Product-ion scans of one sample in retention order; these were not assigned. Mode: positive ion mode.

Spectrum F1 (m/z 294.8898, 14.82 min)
m/z (Th) | relative abundance
106.0504 | 9.5
109.0806 | 8.6
115.9451 | 86.5
116.9477 | 16.6
117.9406 | 100.0
118.9399 | 9.8
119.9367 | 28.9
119.9679 | 12.1
120.9369 | 10.8
125.9424 | 11.7
126.9458 | 10.6
132.9336 | 9.5
133.9511 | 18.4
135.0687 | 7.0
135.9468 | 13.7
137.9436 | 8.2
142.0543 | 9.1
158.9303 | 8.2
174.9661 | 7.5
180.9823 | 8.8
185.9384 | 10.4
188.0939 | 10.1
195.9318 | 9.0
201.0872 | 8.5
211.9084 | 20.6
213.9042 | 12.1
228.9707 | 10.9
229.9181 | 30.2
233.9145 | 8.2
247.9306 | 9.3
249.2540 | 7.8
249.9219 | 7.8
254.9362 | 12.7
265.0352 | 8.2
266.2436 | 9.5
267.9196 | 7.8

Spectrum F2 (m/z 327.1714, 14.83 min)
m/z (Th) | relative abundance
100.9430 | 6.2
115.9425 | 7.5
116.9525 | 12.4
126.9455 | 8.0
133.9468 | 5.4
142.9734 | 6.3
158.9373 | 6.1
161.9367 | 5.4
165.0856 | 5.4
175.2058 | 7.6
175.9645 | 5.5
186.1870 | 13.5
197.8342 | 6.4
202.8332 | 6.7
210.8449 | 22.3
214.0667 | 5.7
215.8500 | 14.6
217.8477 | 12.9
220.8273 | 16.4
222.8284 | 11.3
224.8423 | 6.3
225.8508 | 5.5
228.8600 | 8.6
231.8521 | 10.6
232.8255 | 10.5
233.8596 | 24.3
234.8610 | 7.9
235.8596 | 5.7
240.8321 | 9.7
243.8378 | 23.2
245.8322 | 9.4
251.8606 | 8.8
256.8397 | 11.6
261.8488 | 13.0
325.1573 | 14.1
327.1714 | 100.0

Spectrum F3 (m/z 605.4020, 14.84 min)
m/z (Th) | relative abundance
158.1425 | 6.0
158.9333 | 6.0
161.1006 | 4.9
184.0250 | 7.4
196.9379 | 4.8
198.8980 | 6.6
200.8819 | 6.2
203.0257 | 5.3
205.0813 | 6.2
255.0391 | 5.8
291.1326 | 6.4
303.1751 | 7.7
319.1614 | 7.3
323.1364 | 5.8
323.1964 | 25.1
324.2102 | 7.3
327.2331 | 4.9
341.7471 | 7.0
354.9191 | 5.9
368.9584 | 5.3
372.1953 | 4.9
373.1622 | 4.7
375.1152 | 6.5
390.1842 | 5.6
405.2539 | 5.0
433.1997 | 5.0
456.0769 | 5.1
471.0795 | 5.1
473.0881 | 7.2
489.3770 | 5.1
493.2804 | 5.7
573.2709 | 5.4
603.0676 | 6.1
603.3036 | 10.7
603.3785 | 5.5
605.4017 | 100.0

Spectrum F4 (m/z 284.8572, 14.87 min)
m/z (Th) | relative abundance
92.0960 | 13.7
115.9423 | 32.8
116.9508 | 17.3
117.9364 | 57.3
118.9440 | 15.8
121.0041 | 11.7
133.9485 | 21.5
157.0336 | 12.1
169.9878 | 11.1
173.0986 | 11.4
174.9576 | 15.0
187.8386 | 16.0
192.8356 | 26.8
194.8316 | 45.7
202.8272 | 21.7
203.8482 | 24.8
210.8439 | 100.0
211.8435 | 17.6
212.8393 | 42.7
215.8489 | 40.0
216.8498 | 13.0
217.8470 | 23.2
218.8442 | 11.7
220.8287 | 32.5
228.8509 | 62.3
230.8290 | 35.7
232.8214 | 21.5
233.8537 | 65.9
235.8523 | 16.5
238.8340 | 25.9
239.0994 | 14.4
239.8434 | 15.3
243.8387 | 15.5
246.8586 | 16.8
261.8466 | 21.5
283.1204 | 12.2

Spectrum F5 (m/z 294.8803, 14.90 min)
m/z (Th) | relative abundance
98.9395 | 7.5
98.9534 | 6.0
115.9421 | 100.0
116.9458 | 9.1
117.9369 | 68.3
118.9437 | 9.1
119.9335 | 18.9
120.9353 | 5.6
121.9297 | 8.7
123.0912 | 5.9
125.9367 | 6.4
133.9485 | 20.5
139.9829 | 10.5
147.0228 | 9.4
147.0855 | 7.2
151.1141 | 8.4
161.9798 | 7.3
178.0402 | 7.9
185.9295 | 8.7
190.9700 | 7.3
191.0249 | 6.4
193.9562 | 6.6
194.0808 | 7.3
207.0554 | 7.5
209.9166 | 7.1
211.9111 | 5.8
213.8948 | 12.6
223.0632 | 5.8
229.9123 | 14.6
231.9090 | 6.0
235.0464 | 6.8
247.9248 | 12.1
249.9160 | 7.7
252.0887 | 5.8
280.1045 | 9.4
293.0862 | 6.8

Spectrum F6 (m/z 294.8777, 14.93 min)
m/z (Th) | relative abundance
54.0726 | 8.9
95.0682 | 9.5
100.9348 | 17.9
115.9393 | 100.0
116.9454 | 14.8
117.9348 | 69.3
118.9360 | 17.4
133.9476 | 13.7
135.0884 | 6.8
135.9445 | 8.8
137.1033 | 7.5
137.9354 | 7.8
148.9937 | 7.2
150.0606 | 6.3
161.0982 | 9.9
164.0704 | 7.8
166.9834 | 7.1
172.0449 | 9.8
173.0631 | 9.8
178.0428 | 7.3
199.0321 | 7.5
211.9046 | 14.7
213.9032 | 6.9
229.9077 | 32.0
231.9047 | 14.1
232.9025 | 6.6
233.8985 | 6.2
234.8387 | 8.5
237.0643 | 6.2
237.1010 | 6.5
237.9618 | 6.5
247.9287 | 9.8
250.9061 | 6.9
252.0565 | 7.9
293.1028 | 7.3
293.1268 | 12.1

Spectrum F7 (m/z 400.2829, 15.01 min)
m/z (Th) | relative abundance
109.0810 | 9.9
125.9672 | 7.0
126.9372 | 7.4
130.9500 | 9.0
132.9797 | 10.8
146.9716 | 11.0
149.0657 | 8.6
171.0838 | 10.0
173.1176 | 8.6
182.0347 | 9.0
189.0602 | 8.4
191.0026 | 8.4
193.0849 | 9.2
198.9871 | 9.7
200.9715 | 8.4
215.1026 | 7.4
221.0490 | 9.4
222.9917 | 7.6
246.0100 | 8.3
259.1430 | 8.7
271.8928 | 8.9
293.1021 | 8.1
299.0700 | 8.0
309.1385 | 7.8
310.1247 | 8.0
311.9545 | 8.1
324.9173 | 7.3
346.1696 | 7.7
357.1479 | 7.1
359.2150 | 10.9
370.2336 | 7.7
380.4646 | 8.3
384.2542 | 10.5
398.2209 | 9.2
398.2730 | 11.5
400.2827 | 100.0

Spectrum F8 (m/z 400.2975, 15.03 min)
m/z (Th) | relative abundance
134.0960 | 6.8
149.0320 | 7.1
150.9550 | 7.0
158.1000 | 7.7
162.9501 | 10.1
172.1086 | 17.5
172.9771 | 8.7
176.0386 | 8.3
186.0022 | 10.7
188.0839 | 7.3
203.0236 | 6.6
205.0422 | 7.6
211.0453 | 8.0
216.1110 | 6.8
225.0641 | 7.1
229.0534 | 9.0
229.0835 | 8.6
232.0623 | 8.6
232.1010 | 12.1
233.0444 | 7.8
233.1020 | 6.6
244.1297 | 9.4
251.1389 | 6.8
260.9697 | 6.6
301.1118 | 6.8
309.1307 | 7.1
335.1214 | 7.3
353.1278 | 8.3
355.1508 | 7.0
358.2520 | 9.6
376.8151 | 8.8
376.8807 | 6.8
381.3816 | 7.6
384.8908 | 7.0
398.2799 | 6.7
400.2985 | 100.0

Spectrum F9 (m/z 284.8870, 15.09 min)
m/z (Th) | relative abundance
115.9541 | 39.0
116.9627 | 15.3
117.9499 | 64.3
126.9559 | 16.6
128.9487 | 17.4
155.0041 | 11.2
167.9694 | 12.5
192.8594 | 72.7
193.8544 | 14.0
194.8537 | 28.0
195.8556 | 13.2
201.0395 | 11.8
202.8506 | 69.6
203.8513 | 18.9
210.8667 | 100.0
211.8665 | 18.6
213.8646 | 24.5
215.8708 | 42.6
217.8683 | 13.0
218.8647 | 24.2
220.8520 | 32.4
222.8462 | 17.3
228.8762 | 43.1
229.8722 | 16.0
230.8533 | 40.0
230.9350 | 13.2
233.8790 | 56.9
234.8838 | 11.8
235.8780 | 31.6
238.8570 | 32.6
240.8548 | 23.2
243.8660 | 17.1
246.8877 | 18.9
251.8927 | 16.6
263.8683 | 12.7
283.1815 | 15.1

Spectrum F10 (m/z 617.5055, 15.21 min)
m/z (Th) | relative abundance
158.9642 | 16.2
165.0922 | 7.9
174.0354 | 9.3
204.9171 | 10.1
209.0350 | 10.1
226.9841 | 7.8
227.0620 | 7.6
231.1749 | 8.4
289.2454 | 10.6
292.2450 | 7.0
321.2411 | 23.3
322.2396 | 7.9
323.2542 | 29.0
325.2640 | 8.6
326.1716 | 11.4
333.1478 | 10.1
335.1498 | 8.8
335.2580 | 8.9
353.9132 | 8.9
377.2188 | 7.1
416.1190 | 8.3
438.2654 | 9.8
449.1599 | 9.1
471.1648 | 9.3
483.2358 | 7.3
507.2628 | 7.1
539.2235 | 7.3
558.0045 | 9.1
580.0134 | 7.3
590.7379 | 8.1
596.5399 | 7.5
603.1901 | 9.4
605.5552 | 9.6
615.4121 | 9.3
615.4704 | 12.4
617.5085 | 100.0

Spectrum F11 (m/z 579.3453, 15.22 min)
m/z (Th) | relative abundance
143.0166 | 7.4
163.0133 | 8.8
174.9019 | 9.5
176.0552 | 11.6
184.0726 | 9.0
198.8086 | 14.3
270.9902 | 10.1
279.9237 | 9.5
301.2151 | 8.6
302.1237 | 9.5
313.9674 | 11.5
316.9648 | 15.5
319.1840 | 8.2
325.8737 | 7.6
327.2234 | 18.1
343.1850 | 12.2
343.2328 | 7.8
351.2110 | 8.2
372.9111 | 8.8
399.0566 | 8.2
399.1281 | 8.6
407.1460 | 10.5
409.0976 | 7.8
409.2423 | 10.5
416.8694 | 8.0
430.2544 | 11.1
459.0206 | 7.6
483.4675 | 9.9
493.2719 | 13.0
496.2032 | 11.6
514.2077 | 10.7
518.1502 | 7.6
532.3404 | 10.1
536.3977 | 9.4
577.3309 | 8.4
579.3488 | 100.0

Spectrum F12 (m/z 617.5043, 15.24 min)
m/z (Th) | relative abundance
95.9108 | 4.5
121.0649 | 5.5
135.0346 | 4.8
158.9632 | 4.5
160.0374 | 6.6
195.0540 | 5.7
197.0774 | 4.5
199.1113 | 5.5
207.0080 | 7.0
207.0537 | 4.9
209.1225 | 5.5
216.9571 | 5.9
217.1211 | 5.5
284.8102 | 4.5
293.2345 | 4.2
315.1977 | 5.6
321.2361 | 36.8
322.2397 | 5.5
323.2532 | 12.4
324.1320 | 4.8
325.2746 | 4.9
332.8284 | 4.7
337.1541 | 4.3
345.2279 | 4.4
357.1588 | 4.6
403.1768 | 4.7
405.1068 | 5.1
419.2834 | 4.8
425.9277 | 4.6
450.3190 | 4.6
481.1991 | 4.5
539.9943 | 7.7
557.5063 | 6.5
600.0646 | 4.3
604.3425 | 5.1
617.5067 | 100.0

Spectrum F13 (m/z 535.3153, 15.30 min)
m/z (Th) | relative abundance
142.9921 | 8.8
174.0634 | 9.1
217.8708 | 10.3
219.0231 | 10.3
233.0847 | 10.8
233.2213 | 10.8
255.0623 | 13.8
257.9498 | 10.3
271.1067 | 8.0
273.7971 | 8.3
282.9602 | 7.9
285.2082 | 9.0
288.9601 | 9.1
289.7866 | 9.5
296.9517 | 7.9
314.9352 | 10.1
318.7840 | 12.4
332.9393 | 8.5
337.8172 | 9.5
365.1540 | 10.3
367.1966 | 10.0
380.7964 | 8.3
381.7918 | 16.7
395.0898 | 8.2
401.2017 | 13.5
408.7867 | 11.2
409.2001 | 8.2
426.7903 | 12.8
453.7867 | 11.2
453.8586 | 10.9
454.1085 | 8.0
463.0773 | 8.7
520.5003 | 9.3
532.3928 | 7.9
533.3242 | 11.9
535.3169 | 100.0

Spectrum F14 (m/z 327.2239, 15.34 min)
m/z (Th) | relative abundance
66.0570 | 5.4
115.9626 | 9.0
116.9914 | 5.8
117.9609 | 6.5
126.9656 | 5.6
139.0802 | 6.4
142.9869 | 5.4
158.9655 | 7.0
186.9733 | 7.1
187.1446 | 5.5
192.8722 | 14.6
192.9289 | 5.4
194.8666 | 11.0
195.8638 | 9.4
208.1231 | 5.9
210.8801 | 9.0
210.9804 | 5.5
212.8755 | 8.2
215.8858 | 17.0
216.8887 | 5.9
220.8631 | 11.4
221.8686 | 9.5
222.8569 | 10.2
230.8709 | 9.5
233.8979 | 37.1
238.8723 | 9.2
239.8769 | 9.5
243.8828 | 8.2
244.8782 | 5.4
251.9065 | 6.5
256.8851 | 7.3
261.8893 | 16.3
262.8866 | 8.8
298.3257 | 5.5
325.2071 | 16.5
327.2249 | 100.0

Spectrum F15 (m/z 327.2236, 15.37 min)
m/z (Th) | relative abundance
97.0952 | 8.1
99.9660 | 8.1
116.9268 | 8.5
116.9683 | 17.3
126.9667 | 9.3
134.9350 | 8.5
144.9281 | 8.2
145.0621 | 9.5
146.9305 | 8.2
155.8046 | 8.7
158.9603 | 14.9
180.9428 | 8.6
186.2191 | 12.7
205.8552 | 9.1
209.1278 | 8.6
210.8798 | 19.6
212.8777 | 12.2
213.1628 | 9.2
215.8850 | 19.7
217.8780 | 25.2
220.8608 | 18.4
228.8917 | 15.0
230.8497 | 8.6
232.8598 | 20.0
233.8976 | 36.0
234.8958 | 8.1
235.8872 | 11.0
236.8877 | 8.5
239.8786 | 7.9
240.8698 | 13.1
243.8830 | 18.8
245.8743 | 16.3
261.8911 | 28.6
321.1229 | 10.1
325.2095 | 23.0
327.2249 | 100.0

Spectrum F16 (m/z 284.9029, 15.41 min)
m/z (Th) | relative abundance
115.9608 | 55.0
117.9556 | 31.9
118.9971 | 12.0
126.9684 | 26.7
129.0652 | 11.8
161.0533 | 11.6
174.8576 | 20.7
185.8766 | 15.1
192.8692 | 89.1
194.8637 | 36.3
202.8647 | 33.9
203.8651 | 15.6
203.8851 | 21.6
204.8626 | 33.2
210.8801 | 100.0
212.8815 | 41.6
214.8929 | 12.5
215.8855 | 53.3
216.8838 | 15.8
217.8786 | 23.3
220.8667 | 64.2
225.8781 | 15.9
228.8889 | 37.5
230.8651 | 34.6
232.8632 | 36.6
233.8549 | 22.8
233.8935 | 51.0
235.8932 | 40.6
238.8741 | 25.0
240.8706 | 35.1
241.8682 | 16.8
251.9024 | 26.5
253.9057 | 12.5
254.9086 | 14.4
256.8878 | 19.2
283.2097 | 13.9

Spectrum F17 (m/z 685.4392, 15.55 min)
m/z (Th) | relative abundance
115.0818 | 15.6
189.0296 | 6.5
233.0768 | 11.7
233.8938 | 10.4
239.8994 | 14.6
262.1407 | 11.5
265.0225 | 10.0
284.8207 | 10.2
315.1913 | 7.8
323.1955 | 11.5
325.0997 | 9.8
330.9643 | 6.7
345.2546 | 15.9
350.9399 | 7.0
395.2549 | 12.0
410.9906 | 8.7
412.0915 | 7.2
437.2687 | 8.5
440.2082 | 12.6
455.2696 | 8.9
501.1322 | 9.6
503.9708 | 7.0
504.3323 | 11.1
510.2329 | 14.3
520.2899 | 11.5
552.3536 | 11.3
560.4699 | 9.4
573.2424 | 8.0
636.1246 | 10.0
641.4651 | 8.9
682.4349 | 7.8
683.3749 | 14.1
683.4175 | 34.6
683.5414 | 8.5
685.4442 | 100.0

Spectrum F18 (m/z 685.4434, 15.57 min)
m/z (Th) | relative abundance
158.9635 | 9.5
185.9741 | 6.0
191.9030 | 8.8
226.9554 | 11.1
232.9935 | 7.4
287.1587 | 10.0
309.1595 | 9.5
314.1177 | 5.8
341.0737 | 6.0
343.1546 | 6.0
343.2150 | 11.4
343.2541 | 7.9
353.9423 | 7.6
354.9864 | 7.9
385.1584 | 6.3
406.3398 | 7.2
411.2833 | 8.3
415.1097 | 10.4
415.2109 | 8.8
425.3904 | 9.1
429.1788 | 17.1
453.1710 | 8.4
484.2724 | 6.5
503.2288 | 10.9
505.2642 | 8.3
521.2498 | 6.2
539.1829 | 8.3
550.4152 | 9.8
582.3677 | 10.0
621.4446 | 9.5
650.4260 | 9.8
669.6475 | 6.2
674.0784 | 7.6
682.4285 | 7.7
683.4415 | 6.5
685.4431 | 100.0

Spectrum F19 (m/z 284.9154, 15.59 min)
m/z (Th) | relative abundance
115.9655 | 65.0
116.9723 | 48.1
117.9637 | 17.8
126.9676 | 29.7
138.1301 | 13.0
142.1610 | 17.3
174.8668 | 18.9
181.1092 | 13.9
188.8779 | 12.6
192.8762 | 82.0
194.8705 | 47.8
202.8698 | 32.6
210.8885 | 100.0
212.8822 | 53.2
213.8943 | 19.3
215.8937 | 57.1
215.9353 | 14.2
216.8936 | 23.6
217.8905 | 15.3
219.1230 | 12.4
220.8737 | 22.5
222.8711 | 23.6
223.8944 | 12.2
228.8982 | 56.7
230.8712 | 31.0
232.8684 | 21.3
233.9039 | 36.9
235.9009 | 15.1
236.9058 | 13.7
238.8826 | 21.8
240.8808 | 32.1
245.8831 | 28.1
251.9139 | 34.8
253.9137 | 15.9
256.8883 | 16.6
263.8889 | 15.9

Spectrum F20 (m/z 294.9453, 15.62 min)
m/z (Th) | relative abundance
100.9563 | 11.2
109.1055 | 11.0
113.1030 | 7.7
115.9673 | 87.1
116.9716 | 16.2
117.9625 | 100.0
118.9626 | 6.2
119.9569 | 7.0
135.9715 | 14.9
137.9792 | 5.9
150.0639 | 7.0
157.1014 | 6.5
158.9616 | 7.7
160.9793 | 8.6
169.1096 | 9.0
171.0963 | 8.0
181.0328 | 8.4
186.9890 | 8.3
196.0053 | 5.9
211.9541 | 7.0
213.9432 | 5.9
214.9485 | 15.8
216.0603 | 5.9
222.0234 | 10.0
229.9622 | 15.6
232.9546 | 6.5
235.2072 | 7.5
236.1105 | 7.1
238.1828 | 10.6
241.1493 | 7.1
247.9710 | 13.6
249.1884 | 8.4
249.9672 | 12.9
250.0112 | 10.4
268.1692 | 7.4
293.1214 | 7.4

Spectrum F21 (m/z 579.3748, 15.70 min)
m/z (Th) | relative abundance
147.0145 | 12.6
162.9077 | 16.1
191.9122 | 11.8
206.9732 | 11.3
207.0618 | 12.6
231.0027 | 16.6
251.1870 | 13.8
255.1436 | 10.3
277.1583 | 9.8
278.2879 | 13.6
292.1685 | 21.1
299.1942 | 16.3
318.7463 | 12.3
327.2544 | 14.1
327.2900 | 12.1
330.2220 | 12.1
343.0152 | 11.6
343.2208 | 12.6
346.2515 | 12.1
359.1904 | 17.6
360.0536 | 11.3
371.2353 | 13.8
371.8528 | 12.8
373.1188 | 11.3
373.2399 | 11.8
374.0908 | 12.6
431.3084 | 12.1
443.1541 | 9.5
443.2755 | 11.1
445.2657 | 11.1
453.2243 | 14.3
476.3642 | 10.3
511.1335 | 9.5
566.2623 | 10.6
577.3494 | 16.6
579.3749 | 100.0

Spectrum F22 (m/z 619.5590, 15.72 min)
m/z (Th) | relative abundance
125.9987 | 5.9
156.9911 | 5.1
173.0009 | 6.1
206.9487 | 6.2
209.0932 | 5.2
213.0119 | 8.7
245.2073 | 8.3
258.1483 | 5.8
269.9829 | 5.7
288.9518 | 5.7
289.9583 | 6.3
291.1724 | 6.0
291.2470 | 6.2
291.9496 | 5.1
319.9739 | 6.2
323.2736 | 35.5
323.7089 | 5.8
324.2731 | 8.1
331.9662 | 5.7
369.2264 | 5.5
394.1357 | 5.8
412.0136 | 5.7
438.2829 | 5.7
451.2531 | 5.1
458.0984 | 6.8
476.0164 | 7.7
478.0031 | 11.1
481.3086 | 5.1
485.6794 | 5.4
540.0295 | 17.2
553.2109 | 5.4
558.0448 | 6.3
608.2941 | 6.8
609.9180 | 5.1
616.2031 | 6.4
619.5601 | 100.0

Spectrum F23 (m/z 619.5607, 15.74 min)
m/z (Th) | relative abundance
111.0441 | 4.5
121.0002 | 5.7
164.9373 | 4.5
165.0316 | 5.8
191.0090 | 5.8
225.0586 | 5.5
271.1739 | 4.8
274.2069 | 5.9
287.9597 | 5.1
289.1517 | 5.2
292.2494 | 6.3
300.2794 | 4.4
308.9106 | 4.6
319.2960 | 7.1
323.2723 | 52.4
324.2770 | 7.9
333.2155 | 5.2
338.1832 | 5.0
339.1783 | 7.7
345.3084 | 5.6
352.9633 | 4.5
363.2891 | 4.9
393.9908 | 6.1
402.6951 | 4.5
412.0188 | 4.5
440.2297 | 4.7
476.0216 | 4.9
486.2592 | 5.0
494.9195 | 4.4
530.7005 | 7.0
540.0309 | 12.4
554.2135 | 5.8
558.0485 | 9.3
575.2239 | 5.3
617.9430 | 6.4
619.5612 | 100.0

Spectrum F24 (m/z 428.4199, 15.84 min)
m/z (Th) | relative abundance
119.0926 | 8.7
119.9641 | 7.4
147.0935 | 4.7
153.0028 | 7.4
153.0323 | 6.8
155.0282 | 7.0
159.0963 | 5.3
181.0606 | 6.0
198.1443 | 5.3
199.0211 | 6.6
199.0515 | 7.1
208.0731 | 5.7
215.0496 | 4.8
225.1972 | 6.0
230.9913 | 5.3
246.1382 | 8.0
258.1030 | 5.9
259.1227 | 6.0
260.1477 | 5.9
261.1233 | 5.3
263.1767 | 5.6
291.1676 | 6.3
293.1530 | 6.4
293.2292 | 7.4
295.1406 | 5.1
315.1635 | 7.8
315.2165 | 5.9
339.0532 | 7.7
342.3003 | 5.9
344.3149 | 6.3
355.2784 | 6.5
368.2614 | 5.4
384.3130 | 5.6
390.3023 | 8.1
412.3902 | 8.1
428.4197 | 100.0

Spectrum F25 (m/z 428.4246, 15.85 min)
m/z (Th) | relative abundance
107.0930 | 7.0
122.9824 | 6.8
141.0117 | 6.9
157.1162 | 7.4
158.9788 | 6.9
159.9946 | 7.0
165.0068 | 8.5
171.0074 | 6.5
177.0173 | 8.8
184.8999 | 6.2
185.0216 | 6.9
187.0360 | 9.3
199.0404 | 6.8
204.1034 | 7.3
220.1279 | 8.4
228.9504 | 6.9
229.0677 | 8.1
245.2004 | 14.0
279.1026 | 6.5
293.2365 | 10.0
295.2301 | 6.6
297.1627 | 6.4
299.1088 | 7.3
314.2083 | 6.9
336.2230 | 9.0
348.0474 | 6.6
362.2748 | 6.9
363.9984 | 7.4
367.1579 | 6.5
369.3044 | 7.6
373.2572 | 6.5
382.9201 | 7.2
385.2810 | 12.5
396.0739 | 7.0
425.3364 | 7.0
428.4240 | 100.0

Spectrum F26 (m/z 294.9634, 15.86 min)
m/z (Th) | relative abundance
70.9194 | 11.2
91.0614 | 12.6
98.9712 | 8.8
100.9686 | 8.8
115.9744 | 100.0
116.0014 | 10.2
116.9815 | 11.9
117.9705 | 71.1
118.9705 | 16.8
119.8589 | 7.1
119.9639 | 22.3
126.9779 | 11.5
129.9746 | 8.2
133.9921 | 11.2
135.9985 | 7.5
137.9854 | 9.5
157.0041 | 11.3
158.9811 | 9.7
169.1124 | 9.7
171.1920 | 6.6
196.0064 | 7.3
199.9023 | 8.4
207.1134 | 9.5
209.1409 | 9.9
210.1655 | 11.7
211.9625 | 27.2
212.1471 | 10.8
213.1403 | 9.0
213.9592 | 14.6
226.2304 | 7.5
229.9781 | 14.4
231.9695 | 18.5
233.1473 | 9.0
233.9158 | 11.3
247.9924 | 24.5
293.1947 | 11.9

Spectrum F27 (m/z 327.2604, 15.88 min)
m/z (Th) | relative abundance
115.9745 | 7.3
116.9853 | 9.2
126.9767 | 10.4
142.0061 | 5.7
159.0118 | 6.6
162.1405 | 5.8
162.9920 | 6.4
192.8920 | 7.0
194.8816 | 10.1
204.8786 | 7.6
207.1294 | 6.6
208.1462 | 6.8
210.9028 | 6.5
211.9076 | 7.4
212.9023 | 12.9
215.9100 | 21.0
217.9075 | 7.3
218.9045 | 5.5
220.8909 | 12.1
222.8847 | 6.3
228.9151 | 12.0
230.8872 | 14.2
230.9059 | 7.1
233.9176 | 15.1
235.9173 | 7.5
243.9091 | 7.5
245.8999 | 12.0
246.9268 | 9.6
251.9349 | 7.8
253.9337 | 9.3
255.1976 | 5.7
260.9042 | 5.5
261.9186 | 16.1
263.9164 | 9.9
325.2423 | 13.6
327.2598 | 100.0

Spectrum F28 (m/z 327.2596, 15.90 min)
m/z (Th) | relative abundance
52.9531 | 4.8
74.0489 | 4.4
99.9789 | 4.5
115.9731 | 10.3
116.9826 | 6.3
118.9733 | 4.4
120.1056 | 6.5
123.0029 | 4.1
124.1054 | 6.3
151.9991 | 4.7
158.9795 | 8.6
163.1260 | 4.9
186.2341 | 7.0
192.8903 | 6.8
201.0545 | 4.2
202.8868 | 5.3
210.9019 | 17.3
215.9067 | 13.2
217.9024 | 5.4
228.9167 | 4.4
229.9181 | 7.4
232.8845 | 4.5
233.9210 | 21.5
235.9152 | 11.6
236.9581 | 4.4
238.8996 | 14.7
243.9069 | 8.0
245.0521 | 4.3
245.9045 | 9.1
251.9313 | 18.2
261.9202 | 6.3
270.2455 | 7.2
295.1049 | 4.2
297.9666 | 4.3
325.2433 | 18.2
327.2590 | 100.0

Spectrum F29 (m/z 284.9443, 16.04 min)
m/z (Th) | relative abundance
114.9692 | 13.9
115.9780 | 55.6
117.9741 | 42.6
126.9844 | 22.9
133.9898 | 18.3
143.0990 | 13.5
192.8954 | 100.0
194.8921 | 26.7
196.1826 | 14.9
200.8882 | 12.5
202.8900 | 81.5
210.9100 | 63.5
212.9039 | 39.2
215.9152 | 40.8
217.9177 | 25.9
219.9317 | 12.6
220.8977 | 38.0
222.8933 | 16.7
223.8943 | 18.5
223.9472 | 14.9
225.9509 | 13.3
228.9210 | 67.5
230.8967 | 49.2
232.9056 | 20.1
233.9266 | 59.0
238.9100 | 21.5
240.9066 | 14.1
241.1692 | 13.5
245.1089 | 14.3
245.9280 | 13.3
246.9290 | 18.3
251.9348 | 35.1
256.9197 | 13.0
263.9147 | 12.5
283.2049 | 14.3
283.2407 | 20.5

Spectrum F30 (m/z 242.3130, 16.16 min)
m/z (Th) | relative abundance
45.9754 | 12.2
67.9208 | 14.2
99.9021 | 11.2
100.1217 | 24.8
100.1387 | 11.0
100.9400 | 13.0
101.9973 | 11.0
108.0905 | 11.0
115.0694 | 10.6
115.9796 | 8.9
122.0996 | 10.2
130.1741 | 14.6
134.0949 | 13.2
142.1755 | 100.0
143.1800 | 15.4
151.0490 | 14.2
162.1140 | 10.8
164.0789 | 12.6
168.0817 | 13.4
169.0780 | 14.2
170.0733 | 9.4
171.1199 | 14.8
174.0366 | 10.0
176.0802 | 9.4
183.1263 | 9.6
184.1230 | 13.8
184.2281 | 48.0
185.2278 | 10.6
186.1288 | 15.9
188.1040 | 12.0
192.1359 | 9.6
202.0563 | 11.6
204.2124 | 10.0
214.1624 | 11.2
216.1627 | 9.1
225.1628 | 10.6

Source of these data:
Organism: Homo sapiens
Mass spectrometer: maXis
Preparation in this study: C18 reversed-phase LC-MS/MS, positive polarity, maXis instrument.
Clinical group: inflammatory bowel disease
Material: stool
Method: C18 LC-MS/MS, positive mode, maXis
Project: IBD Biobank Stool Samples - C18-LC-MS/MS Positive Polarity
